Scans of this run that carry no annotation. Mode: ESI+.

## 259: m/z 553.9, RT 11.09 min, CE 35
vs, > 70 %: 535.0 535.8
s, 30–70 %: 439.2
m, 10–30 %: 158.9 417.9 438.2 440.0 459.1 459.8 460.8 508.9 536.8
w, ≤ 10 %: 532.3 553.8

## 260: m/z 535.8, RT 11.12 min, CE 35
vs, > 70 %: 421.8
s, 30–70 %: 439.8
m, 10–30 %: 518.0
w, ≤ 10 %: 517.1 519.0 520.1 521.1

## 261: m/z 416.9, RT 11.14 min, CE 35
vs, > 70 %: 399.9
s, 30–70 %: 327.1 328.0 329.0 398.9
m, 10–30 %: 302.8 398.0 416.9
w, ≤ 10 %: 281.0 321.5 322.7 345.4 346.8 373.0

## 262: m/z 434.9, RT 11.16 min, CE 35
vs, > 70 %: 416.9
s, 30–70 %: 341.1 415.8
m, 10–30 %: 391.1 417.9
w, ≤ 10 %: 309.0 316.7 319.2 320.1 321.0 339.3 340.1 358.7 434.8

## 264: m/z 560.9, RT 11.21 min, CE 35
vs, > 70 %: 467.0 542.9
s, 30–70 %: 424.9 446.9 541.9
m, 10–30 %: 159.0 423.8 445.9 465.9 518.2 543.8
w, ≤ 10 %: 480.3 486.3 525.1

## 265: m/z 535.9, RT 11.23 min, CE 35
vs, > 70 %: 422.0
s, 30–70 %: 439.8
m, 10–30 %: 421.0 516.8 517.8 519.0
w, ≤ 10 %: 441.2 491.9 520.1 521.1

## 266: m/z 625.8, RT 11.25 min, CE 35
vs, > 70 %: 607.7
s, 30–70 %: 489.0 510.9 511.9 606.8 608.6
m, 10–30 %: 488.3 489.9 528.7 530.0 530.7 532.0 552.7 563.8

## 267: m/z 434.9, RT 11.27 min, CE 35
vs, > 70 %: 417.0
s, 30–70 %: 341.0
m, 10–30 %: 297.9 319.9 321.2 340.3 344.7 358.4 391.0 393.3 415.6 416.3 417.8 435.0

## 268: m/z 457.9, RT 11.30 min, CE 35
vs, > 70 %: 159.0 439.9
s, 30–70 %: 343.7
m, 10–30 %: 321.9 364.0 414.3 439.3 440.8
w, ≤ 10 %: 320.9 357.2 363.2 411.6 425.3 442.9

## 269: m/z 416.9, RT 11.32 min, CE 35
vs, > 70 %: 399.9
s, 30–70 %: 303.0 328.0 329.1 398.9
m, 10–30 %: 320.9 326.9 345.9 398.1 417.1
w, ≤ 10 %: 322.7 373.0 401.0 414.7

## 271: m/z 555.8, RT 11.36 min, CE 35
vs, > 70 %: 422.0 539.8
s, 30–70 %: 421.4 439.5 443.2 444.1 538.7
m, 10–30 %: 463.0 463.9 540.7
w, ≤ 10 %: 327.8 440.2 513.8 534.8

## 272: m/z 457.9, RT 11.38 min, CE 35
vs, > 70 %: 439.7
s, 30–70 %: 159.0 343.9
m, 10–30 %: 343.0 361.7 363.2 363.9 440.9
w, ≤ 10 %: 321.2 322.2 345.1 373.0 413.6 457.9

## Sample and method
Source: Homo sapiens
Acquired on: Thermo LTQ XL
Study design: In-gel proteomic characterization of pooled exercise-induced sweat to deepen coverage of the sweat protein content. Pooled sweat was separated on two SDS-PAGE gels with different loading (peptide-based vs protein-based), and gel slices were analysed.
Material: sweat
Treatment: exercise on treadmill
Fraction: gel slice 10
Method: gel loaded with 175ug_Peptide
Study: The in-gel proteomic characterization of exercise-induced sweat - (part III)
